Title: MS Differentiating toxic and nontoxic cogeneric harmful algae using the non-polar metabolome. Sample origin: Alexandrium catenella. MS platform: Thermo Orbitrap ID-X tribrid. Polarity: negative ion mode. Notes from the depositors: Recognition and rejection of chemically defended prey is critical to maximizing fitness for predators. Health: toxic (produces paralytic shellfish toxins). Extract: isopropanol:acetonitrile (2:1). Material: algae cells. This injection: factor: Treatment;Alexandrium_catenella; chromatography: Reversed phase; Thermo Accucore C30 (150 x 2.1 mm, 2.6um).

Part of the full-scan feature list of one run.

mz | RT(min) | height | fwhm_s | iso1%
724.573 | 3.49 | 1.0e5 | 6 | 58
760.482 | 3.49 | 9.0e4 | 4 | -
811.464 | 3.50 | 2.9e5 | 3 | -
771.546 | 3.50 | 2.1e5 | 6 | -
1003.564 | 3.50 | 2.0e5 | 5 | -
1016.532 | 3.50 | 2.0e5 | 6 | -
835.477 | 3.50 | 1.8e5 | 6 | -
809.490 | 3.50 | 1.7e5 | 6 | -
717.495 | 3.50 | 1.6e5 | 14 | 53
600.466 | 3.50 | 1.6e5 | 4 | -
966.668 | 3.50 | 1.5e5 | 7 | 87
877.580 | 3.50 | 1.2e5 | 6 | -
763.466 | 3.50 | 1.1e5 | 4 | -
1653.986 | 3.50 | 9.5e4 | 6 | -
753.981 | 3.50 | 9.4e4 | 4 | -
869.516 | 3.51 | 3.7e5 | 5 | -
173.435 | 3.51 | 2.7e5 | 6 | -
1732.037 | 3.51 | 2.1e5 | 5 | 115
1513.997 | 3.51 | 1.8e5 | 3 | 103
1504.003 | 3.51 | 1.7e5 | 5 | -
796.517 | 3.51 | 1.6e5 | 4 | -
913.513 | 3.51 | 1.4e5 | 3 | -
768.562 | 3.51 | 1.0e5 | 3 | -
1555.960 | 3.51 | 1.0e5 | 4 | -
999.498 | 3.52 | 2.6e5 | 4 | 83
1027.566 | 3.52 | 1.7e5 | 4 | 61
1237.779 | 3.52 | 1.6e5 | 3 | 62
851.564 | 3.52 | 1.1e5 | 2 | -
225.008 | 3.52 | 1.1e5 | 7 | -
1366.977 | 3.53 | 2.5e5 | 4 | 89
1191.774 | 3.53 | 1.1e5 | 3 | -
1557.989 | 3.53 | 9.9e4 | 2 | 125
811.498 | 3.53 | 7.9e4 | 5 | -
891.530 | 3.54 | 3.4e5 | 6 | 46
743.511 | 3.54 | 2.4e5 | 5 | 48
1842.133 | 3.54 | 2.1e5 | 3 | 94
739.501 | 3.54 | 1.3e5 | 3 | -
1505.006 | 3.54 | 1.3e5 | 5 | -
934.505 | 3.54 | 1.2e5 | 7 | -
536.433 | 3.54 | 7.7e4 | 4 | -
673.456 | 3.55 | 4.3e5 | 3 | 49
819.527 | 3.55 | 2.7e5 | 4 | 44
774.529 | 3.55 | 2.2e5 | 3 | 43
737.405 | 3.55 | 1.9e5 | 4 | -
231.932 | 3.55 | 1.3e5 | 11 | -
1625.100 | 3.56 | 2.1e5 | 3 | 116
751.473 | 3.56 | 2.0e5 | 3 | -
355.321 | 3.56 | 8.2e4 | 9 | -
869.542 | 3.56 | 2.6e5 | 4 | 59
1981.265 | 3.56 | 2.0e5 | 3 | 74
467.422 | 3.56 | 1.7e5 | 3 | -
1075.643 | 3.56 | 1.0e5 | 3 | -
1010.658 | 3.56 | 9.2e4 | 4 | -
417.017 | 3.56 | 9.0e4 | 7 | -
701.500 | 3.57 | 1.1e5 | 9 | -
933.539 | 3.57 | 9.1e4 | 4 | -
1111.620 | 3.57 | 8.7e4 | 3 | -
1852.228 | 3.57 | 8.7e4 | 2 | 65
1651.117 | 3.57 | 7.4e4 | 2 | 115
666.495 | 3.57 | 7.2e4 | 7 | -
874.536 | 3.58 | 2.8e5 | 7 | 50
972.603 | 3.58 | 2.8e5 | 5 | 57
1634.192 | 3.58 | 1.8e5 | 4 | 133
894.587 | 3.58 | 1.7e5 | 4 | 52
1189.637 | 3.58 | 1.4e5 | 4 | 81
351.008 | 3.58 | 8.2e4 | 7 | -
951.235 | 3.59 | 3.1e5 | 4 | 73
1764.235 | 3.59 | 1.6e5 | 3 | 110
985.602 | 3.59 | 1.2e5 | 4 | -
764.545 | 3.59 | 1.0e5 | 4 | -
1504.151 | 3.59 | 8.7e4 | 4 | -
700.492 | 3.59 | 8.2e4 | 3 | -
766.524 | 3.60 | 2.5e5 | 4 | 40
842.561 | 3.60 | 2.0e5 | 6 | -
1741.139 | 3.60 | 1.0e5 | 3 | 114
1611.095 | 3.61 | 1.2e5 | 3 | 89
905.544 | 3.61 | 1.1e5 | 6 | -
970.611 | 3.61 | 8.2e4 | 3 | -
817.514 | 3.62 | 2.0e5 | 8 | 59
930.632 | 3.62 | 1.4e5 | 4 | 49
547.022 | 3.62 | 7.3e4 | 13 | -
837.498 | 3.63 | 3.2e5 | 5 | -
843.564 | 3.63 | 9.3e4 | 6 | -
1526.135 | 3.63 | 7.7e4 | 3 | 101
1149.735 | 3.64 | 4.1e5 | 4 | 70
999.498 | 3.64 | 1.9e5 | 4 | 74
813.549 | 3.64 | 1.4e5 | 4 | 51
494.340 | 3.64 | 9.4e4 | 3 | -
883.488 | 3.64 | 7.2e4 | 4 | -
949.506 | 3.65 | 2.2e5 | 6 | 61
826.533 | 3.65 | 1.4e5 | 5 | 66
804.584 | 3.65 | 1.4e5 | 4 | 60
1548.119 | 3.65 | 1.2e5 | 3 | 79
1633.078 | 3.65 | 1.2e5 | 4 | 117
660.461 | 3.66 | 2.7e5 | 5 | 30
838.502 | 3.66 | 1.6e5 | 4 | -
662.500 | 3.66 | 1.4e5 | 4 | 62
727.516 | 3.66 | 1.2e5 | 12 | 56
810.519 | 3.66 | 1.1e5 | 3 | 79
806.542 | 3.66 | 1.0e5 | 5 | 52
759.482 | 3.66 | 9.6e4 | 4 | -
538.348 | 3.66 | 8.3e4 | 4 | -
683.485 | 3.66 | 7.9e4 | 4 | -
194.989 | 3.66 | 7.1e4 | 17 | -
833.554 | 3.67 | 2.6e5 | 4 | 57
777.489 | 3.67 | 2.4e5 | 6 | -
696.542 | 3.67 | 2.3e5 | 4 | 45
433.263 | 3.67 | 1.8e5 | 3 | -
908.539 | 3.67 | 8.1e4 | 4 | -
919.558 | 3.68 | 3.6e5 | 4 | 70
709.501 | 3.68 | 3.3e5 | 6 | 41
723.465 | 3.68 | 1.7e5 | 4 | 50
823.478 | 3.68 | 1.4e5 | 7 | 62
702.472 | 3.68 | 1.3e5 | 5 | 44
391.001 | 3.68 | 1.1e5 | 17 | -
1327.688 | 3.68 | 1.0e5 | 4 | 58
764.530 | 3.68 | 9.9e4 | 4 | 71
907.535 | 3.68 | 8.1e4 | 4 | -
299.099 | 3.69 | 3.1e5 | 9 | -
562.447 | 3.69 | 1.4e5 | 8 | 29
259.002 | 3.69 | 1.2e5 | 9 | -
849.585 | 3.69 | 3.9e5 | 6 | 66
931.523 | 3.69 | 2.6e5 | 4 | 69
958.611 | 3.69 | 2.0e5 | 4 | 56
345.104 | 3.69 | 1.6e5 | 11 | -
1051.583 | 3.69 | 8.5e4 | 3 | 54
847.569 | 3.69 | 8.4e4 | 6 | -
812.501 | 3.69 | 7.4e4 | 6 | -
1093.302 | 3.70 | 1.4e5 | 4 | -
693.429 | 3.70 | 1.1e5 | 3 | -
897.589 | 3.70 | 1.0e5 | 5 | 70
455.422 | 3.70 | 8.7e4 | 4 | -
913.498 | 3.70 | 8.3e4 | 3 | -
332.998 | 3.70 | 8.1e4 | 19 | -
694.432 | 3.70 | 7.8e4 | 2 | -
703.458 | 3.71 | 3.7e5 | 4 | 51
806.498 | 3.71 | 2.0e5 | 7 | 51
746.469 | 3.71 | 1.7e5 | 3 | -
821.483 | 3.71 | 1.7e5 | 6 | 58
293.176 | 3.71 | 1.7e5 | 8 | -
664.516 | 3.71 | 1.7e5 | 4 | 52
815.453 | 3.71 | 1.7e5 | 4 | 42
770.498 | 3.71 | 1.5e5 | 4 | 40
582.473 | 3.71 | 1.4e5 | 7 | -
778.493 | 3.71 | 1.4e5 | 8 | -
308.998 | 3.71 | 1.1e5 | 17 | -
358.994 | 3.71 | 1.0e5 | 30 | -
467.014 | 3.71 | 8.7e4 | 12 | -
519.027 | 3.71 | 7.9e4 | 12 | -
616.461 | 3.71 | 7.4e4 | 6 | -
887.601 | 3.71 | 7.3e4 | 5 | -
1239.651 | 3.72 | 1.8e5 | 4 | 65
159.975 | 3.72 | 1.4e5 | 7 | -
226.995 | 3.72 | 1.4e5 | 6 | -
608.246 | 3.72 | 1.4e5 | 3 | -
732.503 | 3.72 | 1.0e5 | 3 | -
887.562 | 3.72 | 9.9e4 | 4 | 79
863.601 | 3.72 | 9.7e4 | 4 | -
212.911 | 3.72 | 9.4e4 | 8 | -
1161.635 | 3.72 | 9.1e4 | 4 | -
174.956 | 3.72 | 7.8e4 | 11 | -
686.477 | 3.72 | 7.8e4 | 4 | -
626.482 | 3.72 | 7.4e4 | 4 | -
383.014 | 3.72 | 7.3e4 | 9 | -
715.500 | 3.73 | 1.5e5 | 3 | 70
192.989 | 3.73 | 1.2e5 | 17 | -
465.018 | 3.73 | 9.5e4 | 7 | -
565.360 | 3.73 | 7.9e4 | 2 | -
561.036 | 3.73 | 7.1e4 | 13 | -
903.595 | 3.74 | 1.1e5 | 6 | 62
1009.611 | 3.75 | 2.3e5 | 4 | 65
842.579 | 3.75 | 2.1e5 | 6 | 39
861.499 | 3.75 | 1.5e5 | 4 | 40
787.470 | 3.75 | 1.2e5 | 3 | -
902.637 | 3.75 | 9.6e4 | 7 | 61
1035.495 | 3.75 | 8.7e4 | 3 | 81
858.468 | 3.75 | 8.2e4 | 2 | -
815.532 | 3.76 | 2.0e5 | 4 | 44
809.498 | 3.76 | 1.2e5 | 4 | 77
906.632 | 3.76 | 1.2e5 | 3 | -
933.504 | 3.76 | 1.0e5 | 4 | 70
1043.561 | 3.76 | 9.5e4 | 4 | 87
1071.633 | 3.77 | 3.2e5 | 4 | 58
1304.000 | 3.77 | 3.2e5 | 3 | 90
887.514 | 3.77 | 2.7e5 | 4 | 50
949.567 | 3.77 | 2.5e5 | 3 | 50
1566.093 | 3.77 | 2.3e5 | 3 | 106
635.453 | 3.77 | 2.2e5 | 4 | 42
714.491 | 3.77 | 2.1e5 | 3 | -
748.498 | 3.77 | 1.7e5 | 3 | 56
794.488 | 3.77 | 1.6e5 | 3 | -
670.482 | 3.77 | 1.4e5 | 2 | -
231.932 | 3.77 | 1.1e5 | 4 | -
620.445 | 3.77 | 9.2e4 | 2 | -
1095.571 | 3.77 | 8.9e4 | 3 | -
597.017 | 3.77 | 7.6e4 | 20 | -
765.516 | 3.78 | 3.4e5 | 3 | 49
732.482 | 3.78 | 2.1e5 | 5 | 50
1031.635 | 3.78 | 1.2e5 | 4 | 57
698.461 | 3.78 | 1.1e5 | 3 | -
